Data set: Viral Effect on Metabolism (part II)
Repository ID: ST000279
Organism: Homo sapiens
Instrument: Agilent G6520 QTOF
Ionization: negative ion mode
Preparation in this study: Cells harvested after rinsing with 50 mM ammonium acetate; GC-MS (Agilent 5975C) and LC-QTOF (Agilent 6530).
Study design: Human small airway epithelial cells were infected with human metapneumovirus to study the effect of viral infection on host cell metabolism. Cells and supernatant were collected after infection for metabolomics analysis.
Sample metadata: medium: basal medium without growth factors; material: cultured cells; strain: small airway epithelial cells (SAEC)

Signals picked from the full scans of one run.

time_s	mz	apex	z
971	384.010	6.9e3	1
972	346.055	8.9e4	1
972	368.036	1.1e4	-
977	143.011	4.2e3	-
978	165.019	7.9e5	1
978	121.030	6.9e5	1
978	187.001	1.9e4	1
978	353.027	1.6e4	1
979	77.040	4.2e4	1
979	202.975	8.6e3	1
981	167.024	9.1e3	-
989	588.073	3.9e3	1
991	604.068	3.6e3	1
1001	174.949	6.6e3	-
1003	78.959	3.5e3	-
1009	633.126	7.7e3	1
1009	649.099	4.1e3	1
1010	611.143	3.3e4	1
1010	305.066	4.2e3	-
1024	362.050	1.0e4	1
1037	247.055	4.3e3	-
1048	304.078	4.7e3	-
1064	275.017	7.2e3	-
1065	581.368	5.8e3	-
1068	197.040	5.2e4	-
1068	116.026	6.5e3	-
1069	191.020	3.5e4	1
1069	422.087	4.0e3	1
1073	742.067	3.6e3	1
1077	616.981	3.4e3	-
1078	579.025	3.2e4	1
1078	601.007	6.0e3	1
1100	402.010	7.3e3	1
1117	402.994	1.5e4	1
1122	503.997	4.2e3	1
1123	448.002	2.2e4	1
1123	441.039	8.7e3	-
1123	346.055	4.6e3	1
1124	426.021	1.8e5	1
1124	463.977	1.1e4	1
1137	447.273	3.4e3	-
1145	434.297	5.9e3	-
1155	240.051	6.1e3	1
1156	320.062	4.2e4	1
1156	302.051	2.4e4	1
1156	342.043	1.1e4	1
1157	358.016	6.0e3	1
1158	982.995	1.6e4	1
1158	1033.988	1.1e4	1
1158	955.970	4.2e3	-
1158	1176.236	4.1e3	1
1162	338.988	1.6e4	1
1173	442.015	1.6e4	1
1189	408.280	3.9e3	-
1191	481.975	1.1e4	-
1191	503.953	3.4e3	-
1198	504.938	6.2e3	-
1199	482.960	2.0e4	1
1206	587.972	4.5e3	1
1208	426.020	1.2e4	-
1208	565.926	4.8e3	1
1209	527.963	3.5e4	1
1209	263.475	3.6e3	-
1210	505.987	1.2e5	1
1210	543.942	1.0e4	-
1210	338.989	3.6e3	-
1212	549.945	6.1e3	1
1214	507.991	4.4e3	-
1270	521.981	2.1e4	1
1270	543.957	6.4e3	1
1350	1033.987	8.9e3	1
1398	980.017	3.4e5	1
1398	880.022	6.9e3	-
1398	806.988	4.3e3	1
1401	247.055	3.6e3	-
1431	982.995	2.3e4	1
1431	1033.988	1.4e4	1
1431	955.974	6.4e3	1
1431	1176.234	5.4e3	1
1432	210.920	4.0e3	-
1460	116.962	4.5e3	-
1469	335.901	4.2e3	-
1472	396.864	7.6e3	-
1477	258.921	9.2e3	-
1484	336.898	1.5e4	-
1485	474.841	4.2e3	-
1491	247.056	3.6e3	-
1498	208.934	3.9e3	-
1503	286.912	4.3e3	-
1510	337.898	4.2e3	-
1533	234.923	3.8e3	-
1552	292.891	1.1e4	-
1558	310.901	5.1e3	-
1573	194.939	6.1e3	1
1588	233.924	4.1e3	-
1590	156.947	5.4e3	1
1591	232.924	2.4e4	-
1593	186.975	3.4e3	-
1594	173.958	1.0e4	-
1594	174.956	7.8e3	-
1595	172.958	8.9e4	-
1595	154.947	6.0e4	-
1598	136.937	1.6e4	-
1600	155.947	6.6e3	-
1603	271.030	4.2e3	1
1605	450.313	3.4e3	-
1607	315.254	4.9e3	1
1608	275.220	2.0e4	-
1608	607.383	5.4e3	1
1608	230.989	4.7e3	-
1610	433.296	3.6e4	1
1610	235.182	6.9e3	-
1610	416.269	6.4e3	-
1610	609.351	4.5e3	1
1610	174.059	3.5e3	-
1611	407.280	2.2e4	1
1611	285.047	8.9e3	-
1611	280.983	8.0e3	-
1611	390.253	7.9e3	-
1611	476.335	5.7e3	-
1611	318.262	3.7e3	1
1611	276.223	3.4e3	-
1612	449.290	5.6e3	-
1612	473.282	4.0e3	-
1613	330.985	7.7e3	-
1614	435.285	6.0e3	-
1614	447.274	5.3e3	-
1614	394.975	4.8e3	-
1614	461.296	4.5e3	-
1614	599.378	3.8e3	-
1615	581.368	1.2e4	1
1615	380.975	4.8e3	-
1615	444.972	3.6e3	-
1617	459.310	5.1e3	-
1618	591.335	4.3e3	-
1619	281.249	7.8e3	1
1620	265.148	2.3e4	1
1620	463.296	3.5e3	1
1621	227.202	5.3e3	1
1622	293.179	6.5e3	1
1623	176.045	1.9e4	-
1624	253.071	3.9e3	-
1625	248.973	6.9e4	1
1628	175.044	1.6e5	-
1628	253.021	9.1e3	-
1633	202.054	3.3e3	-
1634	177.042	7.8e3	-
1692	325.019	5.3e3	-
1704	249.023	5.3e3	-
1707	208.071	1.1e4	-
1720	249.024	6.0e3	-
1730	339.033	3.3e3	-
1740	207.070	7.1e4	-
1757	247.048	9.7e3	-
1768	193.054	7.0e3	-
1768	249.023	5.8e3	-
1773	982.992	6.7e4	1
1773	119.036	6.1e4	-
1773	966.996	4.7e4	1
1773	255.233	4.0e4	1
1773	283.264	2.6e4	1
1773	805.985	2.4e4	-
1773	1033.988	2.3e4	1
1773	966.000	2.3e4	-
1773	1176.234	1.2e4	1
1773	285.099	1.0e4	-
1773	996.009	1.0e4	1
1773	955.971	1.0e4	1
1773	1040.037	6.9e3	1
1773	253.217	4.5e3	-
1773	209.069	4.4e3	-
1773	281.248	3.8e3	1
1773	241.217	3.4e3	-
1777	249.027	6.0e3	-
1778	233.046	8.2e3	-
1784	249.025	6.1e3	-
1792	247.048	9.6e3	-
1797	233.059	9.6e3	-
1798	208.083	1.1e4	-
1798	255.246	8.8e3	1
1800	176.056	1.9e4	-
1800	248.986	1.4e4	-
1800	232.937	6.1e3	-
1800	330.999	3.3e3	-
1801	285.113	1.1e4	-
1801	253.034	5.2e3	-
1804	265.148	4.6e3	-
1827	1176.233	9.0e3	1
1827	249.025	6.3e3	-
1827	940.002	4.7e3	1
1851	230.991	3.4e3	-
1859	253.073	3.9e3	1
1884	249.025	6.7e3	-
1901	249.024	6.7e3	-
1914	230.990	3.7e3	-
1928	249.023	6.9e3	-
1956	249.027	6.8e3	-
1985	274.053	3.6e3	-
2066	249.028	7.2e3	-
